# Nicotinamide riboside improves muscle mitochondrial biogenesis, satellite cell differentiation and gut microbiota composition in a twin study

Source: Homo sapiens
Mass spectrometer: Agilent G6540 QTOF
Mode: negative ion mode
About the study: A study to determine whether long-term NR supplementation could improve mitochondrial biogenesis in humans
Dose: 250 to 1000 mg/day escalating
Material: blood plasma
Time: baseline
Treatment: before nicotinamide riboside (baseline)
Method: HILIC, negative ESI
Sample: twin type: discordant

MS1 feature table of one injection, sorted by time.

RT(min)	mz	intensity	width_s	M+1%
4.43	494.992	1.1e3	8	-
4.43	356.998	1.0e3	6	-
4.43	539.000	9.3e2	8	-
4.43	660.999	9.1e2	25	-
4.43	486.994	8.5e2	14	-
4.43	488.997	8.4e2	3	-
4.43	336.989	8.4e2	7	-
4.43	837.007	8.3e2	20	-
4.43	785.002	8.2e2	11	-
4.43	612.996	8.1e2	9	-
4.44	645.002	1.0e3	4	-
4.44	783.005	1.0e3	13	-
4.44	344.991	9.8e2	6	-
4.44	506.999	9.5e2	10	-
4.44	518.999	9.3e2	20	-
4.44	436.997	9.2e2	7	-
4.44	740.997	8.6e2	11	-
4.44	555.006	8.2e2	7	-
4.44	667.004	8.0e2	6	-
4.44	466.995	7.9e2	8	-
4.45	186.104	1.3e3	3	-
4.45	626.999	9.5e2	5	-
4.45	528.997	8.8e2	9	-
4.46	546.999	1.2e3	8	-
4.46	473.001	1.2e3	13	-
4.46	448.993	1.0e3	8	-
4.46	402.993	1.0e3	10	-
4.46	470.996	9.2e2	9	-
4.46	751.007	9.2e2	13	-
4.46	533.001	9.1e2	6	-
4.46	444.992	9.1e2	11	-
4.46	352.995	9.1e2	5	-
4.46	428.993	8.9e2	4	-
4.46	250.995	8.5e2	12	-
4.46	679.003	8.3e2	15	-
4.46	530.995	8.3e2	9	-
4.46	608.999	8.1e2	18	-
4.47	541.000	1.0e3	8	-
4.47	430.997	1.0e3	6	-
4.47	302.988	1.0e3	8	-
4.47	372.996	9.5e2	7	-
4.47	410.995	8.7e2	9	-
4.47	579.003	8.4e2	12	-
4.47	252.993	8.4e2	6	-
4.47	520.992	8.3e2	12	-
4.47	633.002	8.3e2	5	-
4.47	723.003	8.2e2	13	-
4.47	805.003	8.2e2	8	-
4.47	1005.005	8.0e2	31	-
4.48	624.996	9.3e2	19	-
4.48	588.990	9.1e2	8	-
4.48	380.996	8.3e2	6	-
4.49	180.988	1.1e3	13	-
4.49	566.995	8.5e2	6	-
4.49	340.997	8.4e2	9	-
4.49	634.996	8.0e2	10	-
4.49	420.992	7.9e2	4	-
4.50	614.996	1.0e3	10	-
4.50	554.999	8.9e2	12	-
4.50	569.002	8.9e2	12	-
4.50	328.989	8.2e2	13	-
4.50	352.990	8.2e2	4	-
4.51	394.983	1.2e3	7	-
4.51	396.994	1.1e3	13	-
4.51	230.988	1.1e3	8	-
4.51	550.996	1.0e3	9	-
4.51	118.993	9.1e2	15	-
4.51	632.994	9.0e2	5	-
4.51	657.000	8.9e2	10	-
4.51	354.998	8.1e2	9	-
4.51	500.993	7.9e2	9	-
4.52	394.993	1.2e3	7	-
4.52	292.987	9.2e2	11	-
4.52	655.002	8.9e2	26	-
4.52	610.994	7.9e2	7	-
4.53	522.996	1.0e3	13	-
4.53	416.994	9.5e2	13	-
4.53	488.997	8.9e2	5	-
4.53	466.992	8.9e2	4	-
4.53	701.009	8.5e2	21	-
4.53	721.002	8.1e2	7	-
4.54	400.985	1.1e3	10	-
4.54	630.995	1.0e3	5	-
4.54	356.993	8.8e2	4	-
4.54	307.000	8.6e2	4	-
4.54	464.993	7.9e2	10	-
4.55	452.998	1.0e3	6	-
4.55	386.994	9.2e2	6	-
4.55	472.994	8.9e2	6	-
4.55	788.998	8.6e2	12	-
4.55	613.002	8.1e2	6	-
4.62	1472.735	8.2e2	8	-
4.65	1404.743	9.6e2	7	-
4.66	1336.758	1.2e3	9	-
4.66	1268.773	1.2e3	9	40
4.66	1166.789	1.1e3	6	27
4.66	1098.799	9.5e2	9	-
4.67	962.828	1.2e3	9	-
4.68	826.854	1.0e3	11	-
4.69	894.840	1.2e3	10	-
4.69	1234.770	9.4e2	7	-
4.71	374.989	1.0e3	17	-
4.71	316.989	8.7e2	11	-
4.71	309.000	8.7e2	9	-
4.73	470.993	8.7e2	11	-
4.74	582.995	7.9e2	5	-
4.75	314.989	8.3e2	7	-
4.76	488.994	8.6e2	14	-
4.76	350.993	8.6e2	8	-
4.77	616.996	8.3e2	10	-
4.78	466.997	9.9e2	7	-
4.78	274.995	9.4e2	4	-
4.78	376.987	9.2e2	6	-
4.78	389.000	8.7e2	9	-
4.78	564.996	8.1e2	15	-
4.78	561.000	8.0e2	7	-
4.79	438.997	9.0e2	13	-
4.79	540.991	8.3e2	7	-
4.79	636.998	8.1e2	26	-
4.79	374.997	8.1e2	6	-
4.80	294.983	1.1e3	13	-
4.80	570.989	8.7e2	5	-
4.80	394.986	8.2e2	20	-
4.80	483.001	8.2e2	8	-
4.80	354.994	7.9e2	13	-
4.82	186.104	9.3e2	30	-
4.82	338.994	9.3e2	7	-
4.82	534.996	9.2e2	14	-
4.82	500.996	9.0e2	23	-
4.82	557.001	8.2e2	6	-
4.82	510.881	8.1e2	10	-
4.85	344.984	1.1e3	12	-
4.86	725.001	8.4e2	29	-
4.87	322.992	9.9e2	5	-
4.87	324.992	9.8e2	13	-
4.87	452.994	8.9e2	9	-
4.87	332.997	8.2e2	16	-
4.87	432.996	8.2e2	7	-
4.87	360.992	8.1e2	15	-
4.88	134.865	8.1e2	9	-
4.89	356.996	1.0e3	12	-
4.89	468.992	9.8e2	18	-
4.89	610.995	8.5e2	12	-
4.89	496.996	8.2e2	6	-
4.89	410.990	8.0e2	4	-
4.89	306.919	7.9e2	11	-
4.91	504.998	8.8e2	18	-
4.91	748.990	8.0e2	10	-
4.91	637.008	7.9e2	5	-
4.92	417.000	9.6e2	7	-
4.92	350.988	9.2e2	10	-
4.92	372.995	8.3e2	9	-
4.92	306.997	8.2e2	4	-
4.92	562.995	8.0e2	7	-
4.93	379.005	1.1e3	3	-
4.93	514.991	9.0e2	6	-
4.93	466.989	8.9e2	6	-
4.94	324.988	9.9e2	7	-
4.95	515.001	9.9e2	11	-
4.96	699.000	8.3e2	13	-
4.97	635.005	8.2e2	7	-
4.98	314.988	8.6e2	4	-
4.98	354.993	8.6e2	2	-
4.99	356.995	9.6e2	6	-
5.00	206.103	9.3e2	4	-
5.00	424.987	9.3e2	6	-
5.00	468.996	9.0e2	23	-
5.00	666.994	8.8e2	6	-
5.00	386.997	8.7e2	13	-
5.00	694.992	8.6e2	29	-
5.01	344.989	1.1e3	9	-
5.01	394.978	9.7e2	6	-
5.01	560.994	9.6e2	19	-
5.01	777.010	9.3e2	8	-
5.01	423.001	9.3e2	20	-
5.01	494.993	8.5e2	21	-
5.01	743.006	8.3e2	13	-
5.01	282.998	8.3e2	4	-
5.01	548.999	8.3e2	12	-
5.01	618.997	8.0e2	9	-
5.02	418.994	1.2e3	9	-
5.02	432.995	1.0e3	4	-
5.02	456.995	1.0e3	24	-
5.02	346.994	9.9e2	28	-
5.02	580.996	9.6e2	17	-
5.02	552.994	9.4e2	15	-
5.02	486.997	8.7e2	10	-
5.02	544.993	8.6e2	23	-
5.02	398.994	8.5e2	5	-
5.02	622.994	7.9e2	6	-
5.03	458.993	1.1e3	23	-
5.03	470.994	9.4e2	8	-
5.03	254.991	9.0e2	7	-
5.03	406.993	9.0e2	20	-
5.03	540.997	8.7e2	18	-
5.03	711.002	8.6e2	11	-
5.03	280.983	8.6e2	4	-
5.03	745.003	8.1e2	14	-
5.04	464.999	9.6e2	12	-
5.04	484.995	9.2e2	10	-
